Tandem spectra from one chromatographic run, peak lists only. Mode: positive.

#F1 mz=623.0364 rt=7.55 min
623.0323;100 620.4496;8 619.4397;7 558.0187;25 541.0131;9 540.0063;94 477.9897;33 475.9928;13 457.9870;7 455.9897;14 415.9701;10 413.9796;5 393.9699;15 351.9663;4 331.9558;4

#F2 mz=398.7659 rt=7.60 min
374.0876;3 357.2382;5 343.1991;3 341.2353;4 341.2054;3 340.2284;11 339.2249;28 338.2099;21 337.2064;99 331.2211;7 329.2025;3 322.2129;5 321.2126;45 320.1987;20 319.1979;100 313.2064;19 296.2018;4 295.1972;25 239.2386;3 222.0267;3 184.0844;5 181.0252;4 180.9608;6 163.0213;13 162.9489;5 125.0289;4 125.0029;10 86.0984;12 71.0742;4

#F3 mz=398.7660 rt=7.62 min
380.2671;3 379.3045;3 362.2564;8 361.2857;2 357.2285;9 356.1089;3 355.2226;11 351.2693;3 341.2017;4 340.2314;4 339.2251;39 338.2068;15 337.2058;89 335.1847;3 332.2174;3 331.2115;5 323.1895;5 321.2103;28 320.1985;17 319.1961;100 313.2065;4 295.1986;14 287.1216;4 283.2675;3 276.0554;4 271.1402;3 256.0043;5 219.0926;3 184.0753;15 180.9599;3 166.0630;7 163.0185;20 162.9487;6 136.9307;3 125.0032;14 86.0987;18

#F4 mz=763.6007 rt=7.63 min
763.5929;2 761.5861;33 760.5816;64 759.5735;9 185.0784;10 184.0754;100

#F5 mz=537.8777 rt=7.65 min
535.3232;4 535.2602;4 506.3657;6 503.3403;5 502.3302;9 480.3285;5 479.3313;29 478.3308;100 399.7733;3 399.2787;5 390.2932;5 371.7691;7 371.2672;4 365.2240;4 357.2267;3 343.1929;5 342.1860;3 340.2216;3 339.2209;18 338.2033;5 337.2086;45 321.2088;18 320.2029;7 319.1934;25

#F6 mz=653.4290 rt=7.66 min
653.4244;100 651.4255;1 504.3557;1 478.3268;1 380.7745;2 371.7687;4 371.2605;2 362.7632;2 337.2136;1 319.1941;2 317.1725;1 311.1882;1 201.1331;1 184.0751;2 89.0652;1

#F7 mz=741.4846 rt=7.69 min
741.4742;15 739.4285;20 725.5613;5 685.4368;5 667.4751;6 666.4934;5 605.5399;12 604.5264;16 603.5367;65 600.5057;6 599.5036;9 577.5286;5 543.5067;4 542.4871;8 513.3420;3 475.3148;3 428.2802;4 427.2797;3 313.2725;4 306.2775;3 257.1777;12 239.1651;5 229.1524;3 189.1148;3 185.0788;4 184.0756;100 171.1036;13 146.9855;6 125.0021;4 104.1089;3

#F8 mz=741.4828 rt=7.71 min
741.4798;21 739.4296;24 737.4432;3 725.5755;4 721.4763;3 667.4850;4 666.4843;5 605.5408;7 604.5394;22 603.5336;60 600.5063;8 599.5098;4 553.3785;3 542.4917;7 513.3386;3 485.3195;7 427.2719;10 419.2275;3 410.2616;6 409.2652;6 381.2799;3 323.2050;4 267.2727;6 257.1779;12 229.1460;5 221.1493;6 189.1135;10 186.0804;4 185.0730;5 184.0755;100 171.1016;10 153.0923;4 146.9837;4 101.0599;4 97.1019;5 89.0630;4

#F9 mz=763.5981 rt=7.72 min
763.5934;2 761.5872;42 760.5829;65 759.5720;6 186.0802;2 185.0783;10 184.0756;100

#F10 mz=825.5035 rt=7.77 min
825.4985;65 782.5651;7 765.6008;5 725.5583;7 666.4974;6 647.5256;6 603.5447;6 534.8808;5 312.9438;5 203.1267;5 184.0756;100

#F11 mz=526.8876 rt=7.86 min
524.3145;5 480.3386;5 479.3330;27 478.3284;100 462.3582;3 419.2543;4 400.2669;4 399.7694;3 399.2665;5 398.7618;9 371.2663;9 357.2310;5 343.2013;3 341.2005;3 340.2263;6 339.2223;15 338.2112;10 337.2065;23 331.2188;4 322.2117;3 321.2113;27 320.2019;8 319.1961;24 295.1919;3 184.0782;4

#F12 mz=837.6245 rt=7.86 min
837.6179;8 835.6630;7 835.6061;10 835.4368;3 834.5927;22 833.6453;4 833.5776;5 783.5667;2 782.5660;11 781.5518;5 780.5544;18 779.6035;3 778.6088;2 777.5909;3 777.5370;4 776.5368;4 775.5294;10 774.5158;4 725.5581;4 721.4887;4 652.5361;3 651.5334;6 650.5261;5 629.5497;2 599.4993;2 597.4845;3 578.5142;2 577.5106;4 576.5059;4 575.5110;6 502.3303;2 185.0804;5 184.0753;100 146.9832;11 104.1100;5

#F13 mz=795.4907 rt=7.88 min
795.4846;49 793.6034;4 792.5863;6 791.5062;2 782.5751;4 780.5429;4 726.5626;5 725.5521;9 721.4738;3 666.4890;11 185.0802;6 184.0754;100 146.9830;2

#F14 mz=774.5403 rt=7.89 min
772.6115;3 772.5182;3 760.5826;2 755.4935;13 738.0087;2 731.5062;3 725.5547;4 724.4988;3 721.4731;11 669.4300;5 597.4890;13 585.3911;2 575.5032;7 570.5182;3 513.3411;5 502.3322;8 500.3378;2 499.3257;12 427.2617;3 414.2558;5 413.2687;4 390.2886;3 386.2769;3 385.2816;10 343.2505;3 329.2349;4 258.1759;3 257.1756;4 225.1496;3 189.1201;4 185.0778;9 184.0755;100 171.1104;3 146.9828;12 86.0969;5 71.0767;3

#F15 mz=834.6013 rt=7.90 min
834.5980;27 832.5865;13 832.5012;4 831.5577;4 830.5677;4 781.5629;3 780.5422;8 778.6143;3 776.6059;3 775.5289;14 774.5220;6 773.5059;12 771.4895;5 725.5546;3 721.4708;4 652.5328;2 651.5262;7 650.5490;3 649.5147;11 648.4917;2 647.4932;2 630.5515;2 575.5032;9 504.3530;3 489.2347;2 478.3261;4 371.7694;2 341.3085;3 185.0777;10 184.0750;100 177.1219;2 146.9836;14 86.0982;7

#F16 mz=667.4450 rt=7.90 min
667.4364;100 665.4547;3 664.4432;5 664.3595;3 549.3708;3 467.8027;3 371.2660;3 184.0759;20

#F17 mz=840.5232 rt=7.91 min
840.5191;34 838.6910;4 838.6165;4 838.5104;9 838.4594;3 837.6167;14 837.4998;3 836.6132;10 836.5286;4 835.4409;3 796.5157;4 783.5701;7 782.5670;26 781.5607;9 780.5490;28 726.5746;4 725.5553;5 723.4904;5 722.4696;5 721.4666;6 666.4838;5 577.5184;7 575.4999;7 524.3121;3 504.3472;3 478.3275;6 185.0781;10 184.0751;100 146.9876;4

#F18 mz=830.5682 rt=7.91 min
830.5643;12 829.0398;6 828.5581;4 796.5463;3 780.5893;3 776.5883;4 775.5236;10 774.5195;6 773.4971;13 772.5043;4 771.4794;5 687.4392;3 652.6222;4 652.5388;5 651.5351;8 650.5199;4 649.5167;21 648.4970;5 647.5005;8 645.4807;4 627.5313;5 623.2996;3 578.2623;5 575.5066;3 504.3391;4 502.3347;5 478.3292;7 424.8957;3 185.0769;6 184.0752;100 146.9854;8 86.0990;8

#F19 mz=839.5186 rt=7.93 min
839.5092;100 837.6227;10 837.5197;2 836.6166;17 836.4786;2 835.6711;2 835.5992;8 798.5161;2 783.5798;5 782.5649;17 781.5660;5 780.5510;16 777.5986;2 776.5948;3 776.5163;3 727.5623;2 725.5624;4 723.4969;4 721.4828;4 668.4843;2 652.5276;3 597.4858;4 593.3636;2 577.5245;5 576.5172;3 575.5065;5 502.3307;3 268.0253;2 186.0813;3 185.0780;3 184.0754;75 146.9834;6

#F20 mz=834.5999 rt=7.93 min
834.5962;27 833.0405;3 832.5772;20 832.4908;5 831.5723;6 830.5544;3 798.5345;3 781.5487;7 780.5551;10 778.5730;3 777.5151;3 776.5933;4 776.5428;3 775.5178;9 774.5703;3 774.5099;10 773.5043;11 772.4996;3 771.4916;6 725.5601;3 653.5317;5 652.5511;4 651.5293;12 650.5190;5 649.5172;11 648.5047;3 647.4999;5 578.2589;3 576.2642;3 575.4989;7 478.3270;3 185.0814;7 184.0754;100 146.9850;11 125.0000;4 86.0974;6

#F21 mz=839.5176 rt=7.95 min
839.5120;100 837.6833;3 837.6154;10 836.6132;21 836.4994;2 835.5978;5 787.5424;2 783.5706;2 782.5562;7 781.5515;7 780.5525;19 778.5924;3 777.5708;2 776.5927;4 776.5146;5 725.5537;5 723.4996;3 722.4969;4 721.4846;10 666.4991;4 653.6224;2 652.5358;2 601.5065;2 597.4883;5 578.5312;2 577.5178;3 576.5132;4 575.5128;3 542.4908;2 525.3071;3 262.0648;2 185.0781;4 184.0761;95 146.9833;6 133.0844;2 86.0998;4

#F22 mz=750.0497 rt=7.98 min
748.5387;4 746.6012;9 726.5625;5 725.5631;10 694.5185;3 693.4479;7 666.4776;3 611.5362;19 607.5085;6 606.5593;9 605.5484;17 484.2855;6 392.2927;34 386.2777;19 385.2761;34 366.2632;3 365.2613;4 364.2610;14 362.2788;23 361.2742;100 287.2402;3 203.1804;5 184.0757;27 103.0772;4

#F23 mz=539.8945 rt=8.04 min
537.2903;4 504.3437;9 502.3295;8 479.3346;29 478.3285;100 419.2563;4 407.7669;7 399.7603;5 398.7586;4 371.2607;4 357.2297;10 340.2235;5 339.2221;34 338.2079;10 337.2059;41 331.2216;8 322.2136;11 321.2115;31 320.2045;10 319.1984;38 295.1941;7 223.1004;4 183.0649;4 86.0973;4

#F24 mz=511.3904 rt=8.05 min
509.2855;4 509.2378;4 508.3401;5 381.2697;5 380.7706;4 380.2695;24 372.2690;13 371.7677;41 371.2652;100 371.2216;4 362.7672;11 362.2596;14 351.1447;4 295.1505;4 264.2842;6 253.1090;5 240.0427;4 181.0865;4

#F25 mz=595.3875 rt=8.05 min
595.3825;28 593.5328;19 576.5245;13 575.5153;12 504.3333;6 338.2168;6 337.2068;86 320.1997;6 319.1953;100 293.1357;6 153.0924;5 104.1091;5

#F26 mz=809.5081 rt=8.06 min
809.5001;47 807.5714;3 806.5683;4 623.5004;2 185.0789;5 184.0753;100 146.9837;3

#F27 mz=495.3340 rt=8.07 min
495.3285;100 337.1987;7 297.1689;15 264.2756;5 199.1691;6 191.1860;4 184.0733;13

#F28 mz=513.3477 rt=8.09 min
513.3433;85 428.2677;10 427.2699;59 413.1837;4 409.2596;10 362.2610;16 325.2428;10 305.1761;5 264.2688;4 258.1832;23 257.1774;100 240.1707;12 239.1673;55 221.1558;40 203.1422;6 189.1145;41 172.1093;11 171.1030;88 154.0954;6 153.0927;33 143.1124;4 135.1198;5 135.0826;7 133.1019;5 126.1012;8 125.0982;78 109.1028;8 109.0667;4 107.0868;14 97.1032;29 83.0879;11 83.0517;7 81.0700;4 79.0554;13 69.0725;13 67.0563;4

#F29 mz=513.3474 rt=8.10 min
513.3416;84 495.3405;5 478.3343;7 429.2818;5 428.2719;9 427.2706;36 410.2612;11 409.2603;10 325.2418;14 305.1768;9 264.2727;4 259.1733;6 258.1800;24 257.1764;100 240.1757;8 239.1647;60 222.1586;6 221.1553;38 203.1456;5 189.1154;32 172.1084;9 171.1029;80 162.9526;6 153.0920;29 143.1087;5 135.0836;21 126.1012;11 125.0979;89 109.0993;7 107.0883;13 105.0712;5 97.1028;58 97.0669;6 83.0882;7 81.0713;5 69.0710;6

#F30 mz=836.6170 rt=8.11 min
836.6107;18 834.5920;21 834.4947;2 833.5817;12 832.5741;9 783.5658;3 782.5623;4 781.5425;2 780.5467;14 778.6066;3 777.5965;3 776.5936;3 776.5327;5 775.5278;8 774.5781;5 774.5120;5 773.5093;5 722.4872;2 721.4799;3 652.5370;5 651.5320;7 650.5848;3 650.5285;4 649.5156;5 577.5151;3 575.5032;4 535.3271;2 478.3220;2 186.0796;2 185.0798;9 184.0753;100 146.9833;9 86.0991;4

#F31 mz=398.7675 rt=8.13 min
397.1967;6 357.2419;10 339.2248;49 338.2141;17 337.2057;89 331.2171;8 323.2269;6 322.2157;5 321.2089;42 320.1976;14 319.1961;100 313.2076;14 295.1904;5 264.2690;5 253.1380;5 184.0747;17 181.0277;6 163.0190;7 125.0019;10 104.1101;5 86.0991;14 71.0736;6

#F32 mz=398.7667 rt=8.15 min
379.2370;5 375.1604;5 370.2591;8 357.2316;7 355.2105;9 343.2011;5 340.2311;5 339.2221;37 338.2060;27 337.2054;88 331.2193;7 322.2088;11 321.2107;49 320.1994;13 319.1954;100 314.2096;6 313.2080;6 295.1986;13 264.2734;7 263.2567;5 224.1059;7 186.0849;6 184.0758;20 181.0272;10 166.0608;9 163.0164;19 125.0013;14 95.0867;6 86.0996;15 83.0501;5

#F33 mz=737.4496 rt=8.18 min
737.4427;23 735.5733;4 735.4431;3 734.5646;8 600.5078;2 599.5108;2 542.4938;3 186.0821;3 185.0773;12 184.0757;100 177.1116;2 125.0014;3 86.0975;4

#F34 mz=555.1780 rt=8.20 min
555.1759;70 506.3710;6 478.3434;9 426.8178;6 406.1609;11 405.1716;19 404.1671;100 288.7031;5 250.0532;5

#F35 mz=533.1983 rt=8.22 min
384.1873;3 383.1865;12 382.1856;34 233.1787;5 232.1793;21 231.1761;100 184.0760;2 176.1198;7 175.1140;33 162.0999;12 161.0980;75 160.0872;3 147.0830;6 136.0220;6 119.0503;3 105.0709;2

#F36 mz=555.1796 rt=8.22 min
555.1754;72 502.3406;3 406.1668;8 405.1713;29 404.1660;100 400.3046;2 337.2132;3

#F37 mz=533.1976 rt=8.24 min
485.2430;5 478.3200;6 418.2039;6 383.1918;8 382.1854;44 362.7657;6 321.2126;9 264.2661;6 232.1810;22 231.1755;100 184.0758;16 175.1128;21 164.0192;11 162.1040;5 161.0981;47

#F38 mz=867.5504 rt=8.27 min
867.5417;100 864.5211;3 863.4812;2 809.6111;2 809.5506;2 808.5884;6 807.5674;4 806.5727;9 802.5353;3 784.5958;2 782.5610;5 780.5464;4 753.5759;2 752.5724;2 747.4950;3 650.3983;2 623.4926;3 604.5311;3 603.5223;2 184.0758;6 146.9810;2 97.1030;2 89.0614;2

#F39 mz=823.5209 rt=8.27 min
823.5225;37 821.5916;3 819.5984;7 806.5684;4 781.5522;4 769.4882;5 725.5628;3 646.5004;3 645.4827;7 507.1551;2 489.8022;2 386.8485;3 323.8686;3 186.0802;4 185.0768;8 184.0752;100 104.1107;4

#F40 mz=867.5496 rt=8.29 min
867.5414;100 814.5747;1 810.6019;2 809.5763;2 808.5784;3 807.5704;3 806.5594;7 783.5721;2 782.5588;3 781.5532;1 780.5567;4 751.4601;1 725.5521;2 722.4784;1 604.5288;4 603.5340;4 553.3301;2 184.0754;4 103.0827;1

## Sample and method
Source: Homo sapiens
Instrument: maXis
Material: blood serum
Clinical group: inflammatory bowel disease
Project: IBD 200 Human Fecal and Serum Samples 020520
